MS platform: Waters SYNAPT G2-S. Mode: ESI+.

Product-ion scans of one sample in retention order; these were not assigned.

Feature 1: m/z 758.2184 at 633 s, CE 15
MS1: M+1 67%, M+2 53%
147.0652 40
149.0451 16
207.0322 27
221.0841 35
281.0510 100
282.0495 24
341.0173 48
342.0193 21
415.0335 16
429.0822 15

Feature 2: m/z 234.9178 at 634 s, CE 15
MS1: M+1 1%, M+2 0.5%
108.0459 3
109.1042 4
124.0633 4
128.9542 100
153.8611 8
155.8555 3
161.0243 4
172.0247 4
177.1183 3
195.0028 3

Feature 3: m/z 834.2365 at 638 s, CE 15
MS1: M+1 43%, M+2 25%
147.0652 18
221.0828 38
266.9984 33
281.0504 70
282.0526 24
283.0486 31
340.8836 19
355.0684 100
356.0696 46
357.0709 21

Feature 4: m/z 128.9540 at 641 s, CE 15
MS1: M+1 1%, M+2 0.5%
102.0815 100
108.9525 72
111.0099 72
119.0398 62
126.9032 69

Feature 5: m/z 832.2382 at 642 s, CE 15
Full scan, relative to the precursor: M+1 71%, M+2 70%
147.0647 20
207.0327 27
221.0852 48
266.9995 34
281.0514 71
283.0486 13
341.0180 42
355.0695 100
356.0693 40
357.0642 27

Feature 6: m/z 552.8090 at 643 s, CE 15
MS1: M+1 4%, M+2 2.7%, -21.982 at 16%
104.9909 8
128.9526 100
198.2226 10
226.9049 8
231.0375 9
305.9535 10
318.2690 8
420.3558 8
446.8412 17
526.5508 9

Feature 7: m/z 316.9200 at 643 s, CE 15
120.0817 3
128.9539 100
129.9569 3
130.0661 3
156.0830 3
165.0708 4
174.1035 4
248.1660 2
256.1723 4
303.1284 3

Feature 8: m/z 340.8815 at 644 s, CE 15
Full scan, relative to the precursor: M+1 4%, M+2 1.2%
105.0325 4
128.9541 100
131.1577 3
193.1134 4
195.9990 3
240.2309 3
281.0526 3
284.0614 3
299.7822 4
326.9631 5

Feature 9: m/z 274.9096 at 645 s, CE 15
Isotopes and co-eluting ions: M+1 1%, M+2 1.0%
120.9071 4
120.9839 4
128.9536 100
130.9594 4
140.1268 4
142.0798 3
201.0367 3
202.0322 3
205.1114 3
252.7228 3

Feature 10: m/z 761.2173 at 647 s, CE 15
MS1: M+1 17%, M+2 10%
147.0676 35
221.0818 32
281.0469 76
281.0557 42
282.0526 66
283.0484 100
342.0156 40
343.0124 28
357.0674 30
431.0880 39

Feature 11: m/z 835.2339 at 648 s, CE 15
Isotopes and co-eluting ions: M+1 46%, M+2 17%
221.0851 67
267.0002 40
268.9969 47
281.0503 77
282.0539 72
283.0439 45
355.0698 85
356.0679 66
357.0656 100
402.9839 40

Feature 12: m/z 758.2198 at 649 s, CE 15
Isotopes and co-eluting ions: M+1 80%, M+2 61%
147.0656 23
207.0328 31
221.0847 34
281.0506 100
282.0513 32
326.9660 20
341.0170 49
355.0695 17
415.0344 18
429.0880 17

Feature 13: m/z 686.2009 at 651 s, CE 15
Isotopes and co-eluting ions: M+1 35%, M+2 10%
147.0663 45
221.0808 33
281.0547 28
341.0193 100
342.0121 33
342.0247 29
343.0143 63
355.0717 25
402.9774 21
431.0841 33

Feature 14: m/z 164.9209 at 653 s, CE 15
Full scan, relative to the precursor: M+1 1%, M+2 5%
100.0406 45
118.0839 90
118.8812 76
129.9405 50
136.1136 93
139.0025 71
147.0454 47
148.8797 71
154.0953 100
164.9220 71

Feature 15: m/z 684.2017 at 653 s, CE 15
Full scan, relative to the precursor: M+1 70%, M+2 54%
147.0666 24
207.0353 34
221.0860 46
266.9972 19
281.0520 31
341.0164 100
342.0152 40
355.0696 37
356.0706 18
429.0886 59

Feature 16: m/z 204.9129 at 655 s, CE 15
134.0600 10
162.0901 20
164.9196 9
164.9243 10
165.1140 8
176.1071 42
177.1151 31
178.1221 28
192.1391 100
193.1462 80

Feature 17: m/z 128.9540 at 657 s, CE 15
103.8759 36
110.9941 100
112.1002 51
120.0183 24
120.0590 24
120.0939 52

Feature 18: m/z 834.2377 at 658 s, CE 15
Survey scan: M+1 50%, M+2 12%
147.0658 28
221.0841 62
267.0003 45
281.0490 32
281.0550 40
282.0531 38
341.0175 25
355.0710 94
356.0691 100
357.0659 46

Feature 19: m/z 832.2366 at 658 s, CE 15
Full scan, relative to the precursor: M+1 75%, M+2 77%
147.0659 19
221.0835 36
266.9987 45
281.0509 68
282.0536 21
326.9653 17
341.0186 29
355.0685 100
356.0719 32
400.9833 14

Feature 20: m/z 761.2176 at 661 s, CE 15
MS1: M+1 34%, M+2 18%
147.0655 34
207.0329 32
281.0501 100
282.0522 71
283.0498 67
341.0209 23
342.0135 25
343.0105 27
417.0334 21
505.1050 28

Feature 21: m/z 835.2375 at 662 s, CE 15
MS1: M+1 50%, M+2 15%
147.0671 32
221.0833 52
222.0862 38
281.0490 64
282.0563 29
283.0562 34
355.0680 100
356.0695 38
357.0633 76
357.0721 40

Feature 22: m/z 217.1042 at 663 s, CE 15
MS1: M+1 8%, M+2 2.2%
108.0442 100
109.0535 95
122.9573 83
123.0941 85
129.0627 46
144.0580 46
170.1111 54
187.1008 73
194.0317 73
204.0046 49

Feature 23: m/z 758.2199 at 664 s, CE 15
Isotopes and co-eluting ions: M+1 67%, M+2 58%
147.0666 19
207.0325 15
221.0843 20
281.0510 100
282.0502 20
326.9648 15
341.0187 34
355.0695 14
415.0360 19
429.0862 14

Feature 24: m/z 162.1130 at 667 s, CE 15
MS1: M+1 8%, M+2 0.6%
120.1033 45
138.0870 70
162.1149 100

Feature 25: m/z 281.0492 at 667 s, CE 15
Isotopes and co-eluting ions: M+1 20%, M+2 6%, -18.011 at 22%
110.0951 35
151.8651 32
158.9150 38
198.9196 37
248.9901 100
250.9702 91
252.9921 39
264.9818 38
267.0034 35
281.0491 65

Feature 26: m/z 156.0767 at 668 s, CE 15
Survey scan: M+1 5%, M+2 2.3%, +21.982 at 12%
110.0715 100

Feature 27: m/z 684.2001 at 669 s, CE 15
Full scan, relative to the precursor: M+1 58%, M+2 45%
147.0662 21
207.0332 29
221.0852 36
266.9996 30
281.0495 21
341.0172 100
343.0190 15
355.0654 18
400.9831 17
429.0878 67

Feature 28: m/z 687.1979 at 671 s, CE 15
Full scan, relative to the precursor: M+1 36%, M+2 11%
207.0356 39
208.0341 56
221.0845 54
266.9959 39
281.0501 39
341.0186 49
342.0197 40
343.0151 100
357.0667 36
430.0914 40

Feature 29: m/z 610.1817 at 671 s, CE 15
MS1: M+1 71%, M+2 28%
147.0658 21
221.0833 100
266.9983 85
281.0525 76
282.0500 23
326.9665 19
355.0663 95
356.0690 86
357.0712 36
400.9855 26

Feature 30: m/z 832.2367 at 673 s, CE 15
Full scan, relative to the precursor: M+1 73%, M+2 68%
147.0660 26
207.0298 12
221.0851 53
267.0003 37
281.0507 87
341.0195 26
355.0691 100
356.0689 35
400.9823 13
832.2354 17
